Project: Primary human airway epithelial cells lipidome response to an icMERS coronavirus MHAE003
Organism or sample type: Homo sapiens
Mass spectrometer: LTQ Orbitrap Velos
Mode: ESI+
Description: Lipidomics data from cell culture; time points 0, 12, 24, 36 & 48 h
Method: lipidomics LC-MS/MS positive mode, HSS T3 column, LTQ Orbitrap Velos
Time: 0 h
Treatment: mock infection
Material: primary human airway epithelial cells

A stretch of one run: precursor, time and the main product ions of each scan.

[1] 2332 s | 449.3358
123.1041;6%
140.1791;9%
165.1433;3%
179.0901;4%
191.2193;3%
242.2920;5%
309.3322;3%
365.4202;3%
391.4666;9%
392.4210;18%
393.4610;12%
403.4968;8%
405.4825;3%
413.4541;11%
417.4403;3%
430.5260;8%
431.4889;100%
432.5023;7%

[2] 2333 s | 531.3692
208.9859;5%
365.3307;5%
417.4908;7%
425.4170;5%
430.4102;5%
459.5597;6%
468.1079;5%
470.5529;7%
471.5541;22%
473.5492;21%
474.8187;16%
475.4383;41%
485.5843;4%
489.6522;8%
494.7255;5%
495.6589;6%
512.6577;23%
513.5428;100%

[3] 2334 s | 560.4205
308.2555;10%
417.3862;10%
441.2557;17%
442.3600;27%
473.3490;100%
486.4477;9%
497.3207;9%
498.3295;14%
500.4804;12%
501.8511;9%
502.5811;15%
503.4904;21%
504.3829;23%
516.5160;8%
528.5143;9%
541.6325;62%
542.6075;97%
543.4257;26%

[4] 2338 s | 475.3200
228.7979;3%
307.1378;4%
323.7489;4%
361.1945;10%
362.1949;56%
363.1976;100%
418.2569;19%
419.2610;56%
445.4300;4%
458.9880;3%

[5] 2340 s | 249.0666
109.1135;14%
132.1465;100%
132.8997;7%
135.0603;5%
152.0620;11%
155.1203;8%
161.1619;10%
165.1641;15%
175.1954;12%
176.1840;7%
179.1819;6%
202.8993;7%
205.8308;8%
207.0251;12%
221.2389;5%
230.2851;6%
231.2735;49%
232.2137;11%

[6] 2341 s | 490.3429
149.1467;4%
305.2651;3%
307.2177;3%
349.4189;4%
379.3269;4%
389.4129;3%
431.4771;7%
432.5150;3%
433.4893;11%
434.3513;6%
435.2417;11%
445.5039;4%
447.3026;5%
455.5140;13%
459.4487;3%
472.6887;5%
473.5207;100%
474.4980;18%

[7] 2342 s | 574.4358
227.2498;5%
255.2389;7%
473.3656;65%
474.3752;100%
475.3912;56%
499.7734;6%
500.5356;7%
514.4712;7%
515.4875;16%
516.4812;35%
517.4553;67%
518.4053;37%
537.5751;8%
542.5176;5%
555.6350;34%
556.5588;40%
557.5821;12%
565.9111;5%

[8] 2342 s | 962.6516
284.2975;21%
287.0373;17%
489.5314;15%
490.5417;19%
625.3999;20%
681.2894;19%
699.6838;100%
700.6910;22%
821.8705;20%
822.6396;20%
849.8037;18%
850.7579;20%
877.6857;55%
902.9268;15%
926.8129;28%
927.8428;22%
944.7480;49%
945.7157;87%

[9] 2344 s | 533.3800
149.1260;2%
348.3980;2%
421.6929;3%
459.5273;3%
473.4610;92%
474.4235;100%
475.5319;15%
476.3094;3%
477.4851;9%
489.3787;8%
496.8857;3%
497.6869;6%
501.5365;2%
514.5488;14%
515.5669;43%
516.4991;8%
518.5843;2%

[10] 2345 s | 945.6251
305.1732;4%
361.2555;25%
417.2781;30%
473.3734;100%
474.2968;3%

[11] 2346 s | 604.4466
132.0832;100%
265.3127;5%
380.4523;4%
457.7403;3%
473.3447;10%
491.5779;9%
492.5074;22%
515.5490;5%
541.6007;7%
544.5437;13%
545.5114;9%
546.5585;10%
547.6342;8%
548.6176;8%
572.5466;3%
585.6540;11%
586.5950;35%
587.6109;13%

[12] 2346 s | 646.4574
156.0846;39%
174.1348;100%
461.4574;3%
473.4685;5%
533.6138;3%
534.5261;6%
540.6165;8%
541.6525;28%
548.6075;4%
560.6039;2%
586.5596;2%
588.5803;7%
590.4987;3%
611.3898;3%
628.4801;79%
629.4291;8%

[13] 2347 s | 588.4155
473.3611;100%
474.5283;9%
475.4862;9%
476.3397;8%
489.5430;8%
515.5079;8%
527.8774;8%
528.5588;24%
529.6967;12%
530.4890;62%
531.5640;15%
532.4184;28%
544.5216;11%
545.6743;8%
553.0182;11%
569.4956;26%
570.5046;76%
571.4714;15%

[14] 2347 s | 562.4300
390.3948;8%
467.0963;15%
473.4798;24%
474.4769;55%
475.4372;54%
476.4840;12%
477.5006;5%
501.5849;10%
502.5873;14%
503.5656;11%
504.5030;15%
505.5175;7%
506.5531;11%
518.7393;5%
526.6072;5%
543.6306;46%
544.5624;100%
545.5002;20%

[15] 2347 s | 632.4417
115.0838;8%
142.1221;56%
160.1322;31%
172.9288;7%
184.0727;20%
196.9359;7%
207.9971;26%
224.8075;9%
236.7472;7%
254.7470;7%
282.1768;8%
361.1791;13%
417.2474;9%
425.3987;27%
519.4147;13%
520.4152;23%
527.3449;22%
545.3557;100%

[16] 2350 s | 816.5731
184.0296;8%
227.2056;2%
390.3172;9%
630.8502;2%
631.7750;33%
675.5977;5%
676.6434;3%
702.5629;22%
703.4807;2%
704.6650;4%
729.6675;2%
731.6381;4%
760.7992;2%
780.6929;7%
782.7267;27%
798.6924;100%
799.7968;10%

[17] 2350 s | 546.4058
419.4305;2%
420.4753;3%
434.2117;2%
457.5203;3%
473.3864;100%
474.4781;25%
476.3418;4%
483.5429;3%
486.5094;3%
488.7997;7%
489.6682;38%
490.4376;20%
499.7185;2%
500.5858;2%
514.6520;3%
527.5245;10%
528.5470;26%
529.4938;22%

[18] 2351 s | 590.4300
95.9086;4%
116.1067;75%
117.1099;28%
118.1224;100%
128.1083;5%
228.0994;4%
242.0479;3%
255.8401;4%
269.1074;4%
282.1658;4%
291.2269;5%
311.2574;21%
345.1401;8%
361.1748;7%
362.1838;5%
367.2937;4%
444.1574;4%

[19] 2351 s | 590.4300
280.1387;44%
447.5402;9%
449.7876;8%
473.4634;20%
475.5022;13%
490.5800;6%
505.0528;6%
530.5882;12%
531.5886;12%
532.5574;23%
534.2343;16%
546.7619;12%
554.5695;10%
571.7122;19%
572.5942;73%
573.5038;100%
574.6245;20%
575.5701;21%

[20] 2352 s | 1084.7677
227.1790;41%
255.2251;100%
359.3731;4%
387.3481;3%
515.4054;2%
559.5370;2%
1067.1180;3%
1067.8655;15%

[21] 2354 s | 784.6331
184.0882;10%
284.3092;3%
361.3041;3%
417.2546;14%
473.3721;100%
474.1163;3%
599.7123;6%
601.7103;3%
643.7480;6%
654.4830;3%
686.6067;3%
697.6135;2%
725.6342;11%
726.6327;2%
766.5981;7%
767.6262;5%

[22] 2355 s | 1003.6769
455.1825;15%
555.7715;17%
630.6572;15%
651.1497;37%
669.5520;31%
780.9254;19%
787.6426;24%
817.5061;46%
825.2482;17%
841.6027;26%
861.6578;16%
891.8346;85%
902.6604;15%
912.4755;16%
917.6387;17%
942.3071;27%
968.2245;21%
985.8225;100%

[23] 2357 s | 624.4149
152.0778;5%
312.3803;100%
313.3609;81%
314.2822;5%
354.3742;4%
467.5574;5%
473.4335;11%
511.7100;5%
512.5309;6%
539.3069;6%
551.7675;4%
564.6155;8%
566.5568;20%
567.5081;6%
568.5154;19%
588.6826;6%
606.6532;49%
607.6453;30%

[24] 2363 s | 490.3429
138.1041;9%
163.1284;7%
191.1396;7%
193.0690;7%
242.2939;13%
245.7856;11%
250.1138;7%
301.3181;12%
324.3622;14%
371.3104;9%
378.2076;5%
402.9131;13%
420.4818;7%
432.4584;22%
434.3208;49%
472.5159;100%
473.4419;76%
474.8301;7%

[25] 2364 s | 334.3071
101.0888;13%
110.1260;8%
123.0479;12%
137.1519;13%
151.1308;10%
152.1241;10%
166.1025;16%
169.0357;11%
176.0484;12%
178.2314;14%
179.1948;14%
193.9163;40%
207.2583;10%
250.2478;19%
278.3058;14%
287.2756;12%
316.3430;100%
317.2505;37%

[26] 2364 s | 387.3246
173.0552;9%
201.0606;100%
201.7596;6%
219.1118;10%
331.2719;3%
368.3690;3%
369.3893;13%
370.3354;10%

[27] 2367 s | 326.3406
111.1447;3%
113.1365;3%
137.1256;2%
153.0926;3%
213.2537;5%
242.3028;3%
256.3165;3%
266.2845;3%
267.3315;6%
270.2257;4%
281.2769;3%
284.2620;7%
298.3293;100%
308.3204;52%
309.3432;6%

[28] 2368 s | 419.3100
127.0636;52%
149.0269;26%
166.9760;24%
261.2410;3%
275.0683;57%
289.2486;2%
293.1936;48%
307.3237;5%
317.2961;2%
321.3759;2%
359.2528;2%
361.2901;8%
362.2592;28%
363.2202;100%
364.1337;3%
400.4243;5%
401.4347;37%
402.3932;5%

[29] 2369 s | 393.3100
253.2203;3%
281.1823;3%
309.2692;100%
335.3737;4%
337.2835;5%
361.3778;4%
365.3073;67%
374.3719;2%
375.3973;16%
376.2949;16%

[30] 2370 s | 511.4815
140.1052;35%
213.1348;26%
420.4688;6%
451.5166;6%
455.3230;11%
476.5045;3%
477.5507;20%
478.5748;16%
493.4650;13%
494.5598;100%

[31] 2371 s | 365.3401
95.0854;65%
97.1010;34%
109.1010;100%
111.1166;26%
113.0595;46%
123.0803;18%
123.1165;90%
127.0750;21%
137.0958;23%
137.1321;64%
141.0907;20%
151.1114;21%
151.1478;58%
155.1062;36%
165.1269;18%
165.1632;24%
179.1426;20%
347.3301;31%

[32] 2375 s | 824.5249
184.1254;67%
639.6115;46%
641.8364;18%
683.7661;31%
697.5140;19%
701.7117;19%
710.7036;49%
711.7030;15%
712.8268;52%
737.6072;32%
739.3573;27%
765.1720;86%
765.8820;100%
772.5015;20%
781.6737;42%
788.7428;23%
806.7540;98%
807.4906;36%

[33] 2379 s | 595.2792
239.2125;48%
296.3047;3%
311.2530;4%
322.0329;45%
510.4363;4%
511.5370;6%
521.5739;7%
535.5471;9%
537.5250;8%
538.4771;8%
539.4125;19%
551.5325;4%
559.5881;4%
563.5695;4%
565.5535;4%
576.5634;31%
577.7651;80%
578.4009;100%

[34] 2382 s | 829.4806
265.0083;3%
282.9601;100%
283.8283;2%
547.5032;38%
569.5035;52%
575.3523;3%
587.5950;7%
644.7230;5%
717.7600;3%
811.7190;5%

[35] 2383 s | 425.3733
113.0482;2%
123.0739;3%
137.0613;4%
151.0685;7%
169.1113;100%
257.1732;8%
312.3724;23%
351.3376;3%
365.3392;5%
368.3575;4%
369.2553;20%
379.3681;3%
382.4328;2%
383.4170;3%
397.4761;2%
406.4500;9%
407.3978;31%
408.4215;5%

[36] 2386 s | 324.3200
81.0813;12%
95.1319;26%
124.0380;11%
125.1688;37%
137.1418;18%
138.1374;11%
139.1311;29%
184.2192;10%
212.2129;15%
226.2875;23%
240.2336;19%
254.2672;42%
264.2703;34%
268.2611;39%
279.2569;10%
296.3120;19%
306.3262;100%
307.2209;18%

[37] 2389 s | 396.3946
111.1207;3%
125.1269;3%
130.1057;4%
151.1796;2%
165.2132;2%
267.2804;3%
295.3388;2%
323.3627;3%
340.3888;3%
351.3694;3%
364.4302;4%
378.4258;100%
379.3938;12%

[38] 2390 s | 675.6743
97.8910;6%
123.1122;5%
138.1272;32%
138.9444;6%
139.1304;24%
184.0727;100%
185.0771;10%
231.7337;7%
360.2951;8%
372.8174;6%
409.9884;7%
477.4043;10%
504.4342;7%
562.4193;11%
563.4246;8%
668.2594;6%

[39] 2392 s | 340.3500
142.0879;3%
150.1633;3%
157.1238;3%
164.1270;3%
213.1808;4%
227.2014;4%
241.2195;6%
269.2770;5%
270.2778;3%
283.3182;5%
284.3053;3%
298.3585;2%
303.3460;5%
304.3263;53%
305.3114;41%
321.3654;4%
322.3333;100%
323.3252;88%

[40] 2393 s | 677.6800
93.9016;6%
101.1396;5%
114.1237;5%
120.9143;5%
126.8408;6%
146.9812;21%
167.0711;6%
184.0724;55%
201.0903;37%
203.1423;23%
275.3069;5%
283.2628;6%
467.7766;6%
533.3628;5%
553.3847;100%
561.3246;5%
585.5734;6%
617.4189;6%

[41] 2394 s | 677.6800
322.3318;4%
338.3830;51%
339.3614;100%
340.3836;53%
553.5027;12%
603.6025;3%
617.6550;3%
619.6516;3%
621.4587;3%
659.5669;16%
660.6416;3%

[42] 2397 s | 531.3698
227.2254;6%
255.2100;6%
363.4231;5%
403.4007;6%
418.3582;46%
419.3396;24%
443.3492;5%
457.4546;6%
459.1489;8%
471.5027;14%
473.5595;15%
474.5168;9%
475.3388;73%
485.5408;7%
501.6753;6%
512.4774;20%
513.5058;100%
514.5594;6%

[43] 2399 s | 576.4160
382.3762;12%
464.4482;15%
475.5088;10%
476.3273;22%
487.5645;9%
489.4596;17%
491.4869;8%
513.4951;10%
516.5029;21%
517.5624;11%
518.5701;16%
519.5114;21%
520.3418;15%
540.6047;12%
544.5491;8%
557.5516;64%
558.5531;100%
559.5623;31%

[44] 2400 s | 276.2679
110.9286;12%
124.1384;10%
153.1838;8%
155.1133;7%
176.9041;7%
178.1798;9%
179.1622;20%
180.1624;8%
213.2665;21%
216.2130;50%
218.1003;9%
219.1449;16%
233.2097;19%
234.2757;37%
235.2817;13%
241.2049;45%
258.2337;54%
259.1929;100%

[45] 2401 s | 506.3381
205.1280;7%
294.2727;3%
300.3730;4%
373.3200;16%
376.3387;3%
394.4079;6%
447.4120;4%
448.5288;9%
450.3701;8%
460.5167;7%
469.8294;4%
470.5125;11%
474.5353;6%
478.5266;4%
487.5755;17%
488.5150;100%
489.4085;23%
497.5426;3%

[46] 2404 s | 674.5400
184.0034;18%
364.2925;4%
475.4586;28%
476.4657;83%
477.4303;21%
501.4279;7%
502.4678;14%
519.4899;4%
560.5202;21%
561.4889;100%
562.4825;63%
598.5717;5%
599.5715;4%
612.5862;6%
613.5861;43%
614.6010;22%
656.6669;5%
658.5960;7%

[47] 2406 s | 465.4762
123.1379;2%
140.0789;100%
149.0471;2%
181.1216;2%
339.2738;2%
353.2542;3%
363.3615;2%
390.4565;2%
391.4127;17%
405.3619;6%
407.3861;4%
409.3349;43%
419.5106;8%
420.4171;3%
429.4179;7%
446.5048;8%
447.4598;98%
448.4461;13%

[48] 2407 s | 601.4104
312.3414;20%
334.2503;10%
461.4450;15%
489.6858;14%
498.6638;14%
512.6616;13%
526.6108;14%
540.5705;17%
541.5921;17%
543.5414;20%
545.5418;21%
554.6371;9%
555.7331;9%
557.6683;11%
565.7055;11%
582.6951;55%
583.6104;100%
584.4493;19%

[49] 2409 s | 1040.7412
227.1665;59%
255.1929;100%
299.3115;3%
359.3253;2%
387.4072;3%
559.4793;2%
1023.8562;18%

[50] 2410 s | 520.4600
251.2028;3%
252.2580;4%
278.2344;2%
363.4412;3%
364.3754;9%
365.3620;3%
390.4037;3%
406.3604;30%
407.3818;100%
408.3657;37%
502.5644;3%

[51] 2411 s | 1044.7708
227.1863;54%
255.2209;100%
256.2717;3%
271.2562;4%
299.2818;5%
359.3983;5%
387.3844;5%
1026.8547;3%
1027.9281;11%

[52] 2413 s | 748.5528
184.0454;4%
227.1853;100%
730.9363;12%
731.6310;41%

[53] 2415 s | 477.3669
123.0491;5%
151.0863;5%
209.1993;10%
335.3872;3%
349.4245;4%
364.3905;4%
365.3055;4%
401.4490;6%
403.3633;3%
417.3614;7%
419.4127;10%
421.3669;46%
431.4799;6%
441.4944;11%
445.4588;9%
458.5630;15%
459.4922;100%
460.3418;15%

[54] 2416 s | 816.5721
184.0304;9%
631.6731;16%
662.4969;7%
675.6581;5%
702.6371;6%
780.6732;18%
782.6714;47%
798.6611;100%
799.7208;5%

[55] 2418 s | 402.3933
99.1335;11%
111.1388;8%
115.0643;100%
133.0519;3%
141.0777;3%
151.1718;5%
163.1733;3%
177.1960;3%
179.2202;3%
191.1346;35%
192.1638;9%
283.2858;7%
318.3078;3%
342.4102;4%
344.3340;5%
367.4516;4%
384.3837;34%
385.3339;10%

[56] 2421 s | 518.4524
251.2150;5%
277.2478;3%
363.3984;11%
406.3862;100%
407.1594;6%
501.5452;3%

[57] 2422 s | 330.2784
177.1453;10%
204.1454;15%
218.1993;12%
228.2490;9%
240.2723;15%
246.2906;10%
270.2551;29%
272.2421;17%
274.2477;8%
285.1803;11%
287.1318;12%
295.2488;13%
299.2149;10%
307.1920;10%
312.3558;100%
313.2482;65%
315.2953;29%
316.3518;13%

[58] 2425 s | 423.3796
123.1057;9%
151.0964;16%
223.2446;8%
251.1975;12%
265.2146;12%
279.2546;13%
293.2671;11%
307.2570;11%
321.2885;15%
332.3505;9%
335.3468;8%
349.3604;9%
367.2757;17%
377.3861;35%
387.4065;22%
391.3859;37%
404.3888;9%
405.4381;100%

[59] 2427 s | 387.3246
173.0963;7%
201.1673;100%
219.1344;9%
352.3669;4%
370.3837;12%

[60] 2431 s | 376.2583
95.1200;6%
109.1239;7%
111.0897;5%
123.0911;14%
135.1075;7%
137.1405;5%
151.1405;8%
161.1428;5%
222.1997;4%
250.2327;5%
293.2623;28%
302.2640;10%
306.3437;5%
320.2438;12%
334.3794;5%
341.3263;7%
358.3429;100%
359.3171;14%

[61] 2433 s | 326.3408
88.1191;12%
108.9632;13%
113.1218;15%
125.1414;14%
132.1310;21%
172.1378;13%
181.2043;18%
183.1990;25%
197.1732;14%
249.2675;12%
255.2390;14%
264.2727;14%
266.2802;13%
279.3127;18%
284.1240;100%
290.3144;36%
291.2410;16%
309.2755;34%

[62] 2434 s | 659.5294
138.1100;4%
364.4225;6%
476.4849;100%
477.4418;2%
504.4896;7%
547.5184;33%
599.6293;3%
601.6280;2%
603.4786;3%
631.6634;30%
641.6666;7%
642.6149;2%

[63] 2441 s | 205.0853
95.1220;9%
105.1411;5%
119.0280;8%
123.1541;21%
144.0720;4%
145.1041;48%
145.8529;4%
148.0089;26%
149.1940;100%
159.1250;4%
163.1784;53%
164.1374;4%
169.2031;6%
177.1607;19%
177.8138;4%
187.2387;60%
188.2426;13%
188.9184;4%

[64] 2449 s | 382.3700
270.3152;3%
284.3325;2%
305.3712;2%
310.3759;2%
322.3891;3%
323.4019;2%
324.3633;3%
337.3944;19%
338.3916;3%
340.3558;3%
352.3494;3%
364.3694;100%
365.3287;7%

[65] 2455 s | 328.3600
254.3033;3%
267.3238;11%
268.2395;8%
282.3233;16%
286.2699;12%
298.3431;68%
310.3332;100%
311.2031;16%

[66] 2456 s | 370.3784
96.0890;3%
97.1008;3%
106.9009;3%
116.9676;17%
118.0860;3%
142.1224;4%
195.0354;70%
268.9494;5%
282.3147;30%
300.3253;100%
310.3447;4%
312.3253;6%
322.3449;4%
324.3627;7%
326.3427;5%
329.0098;6%
340.3564;8%
352.3580;18%

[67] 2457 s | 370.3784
97.1183;4%
118.0898;5%
195.1005;6%
227.2202;4%
282.3409;43%
295.1866;5%
298.3715;7%
310.3098;7%
311.1699;7%
314.3509;13%
323.3875;6%
325.3550;42%
326.3315;8%
328.8783;18%
337.7802;3%
342.4163;57%
352.3497;100%
353.1877;16%

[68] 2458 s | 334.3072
83.1177;5%
93.1177;7%
111.1409;7%
112.1382;8%
151.1868;6%
152.1839;10%
157.1313;5%
161.1914;6%
187.1931;5%
201.1090;5%
207.1715;9%
222.1335;8%
274.1888;13%
285.1971;5%
290.7604;16%
292.3140;7%
298.3700;6%
316.3921;100%

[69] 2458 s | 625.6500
102.0621;5%
121.1015;5%
124.9134;5%
215.1198;5%
223.2377;5%
281.2264;6%
284.1762;5%
298.0906;6%
306.1729;4%
312.3257;100%
313.3287;36%
314.3411;41%
407.2796;5%
493.4193;6%
497.2190;5%
501.3531;7%
565.4800;9%
569.3185;15%

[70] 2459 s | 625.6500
312.3615;54%
313.3600;100%
314.3157;55%
315.0038;4%
569.3241;8%
607.5300;5%

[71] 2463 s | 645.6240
140.1066;8%
378.2603;16%
379.2636;12%
429.3226;8%
430.3247;24%
444.3875;11%
476.4069;13%
486.3875;18%
490.3846;30%
491.3874;58%
532.3842;18%
533.2786;8%
533.3866;80%
542.4476;37%
543.4565;10%
573.4647;10%
598.5112;100%
630.4883;25%

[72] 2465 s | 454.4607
143.0746;7%
183.1479;6%
211.2210;7%
239.2459;14%
267.2625;14%
352.3786;2%
369.3330;2%
380.4444;3%
391.3798;2%
394.4485;5%
398.4509;5%
408.4110;3%
418.4746;2%
419.4130;5%
422.4553;4%
424.5158;3%
436.4778;49%
437.4087;100%

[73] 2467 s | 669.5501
356.3854;3%
389.2887;7%
390.2966;7%
454.3638;2%
471.3670;15%
475.3980;6%
485.3828;3%
501.4138;45%
502.4211;5%
515.4293;10%
527.4293;4%
542.4037;3%
557.4272;29%
583.4916;15%
596.4988;2%
597.5079;26%
654.5291;12%
669.5525;100%

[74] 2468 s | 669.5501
356.4295;7%
390.3295;7%
454.4204;6%
471.4376;25%
475.4666;3%
501.4675;23%
502.5242;7%
515.5133;8%
527.4898;16%
557.5084;100%
566.5660;4%
583.5527;54%
596.6141;5%
597.6165;15%
613.5710;4%
639.6254;16%
651.6109;3%
654.6061;7%
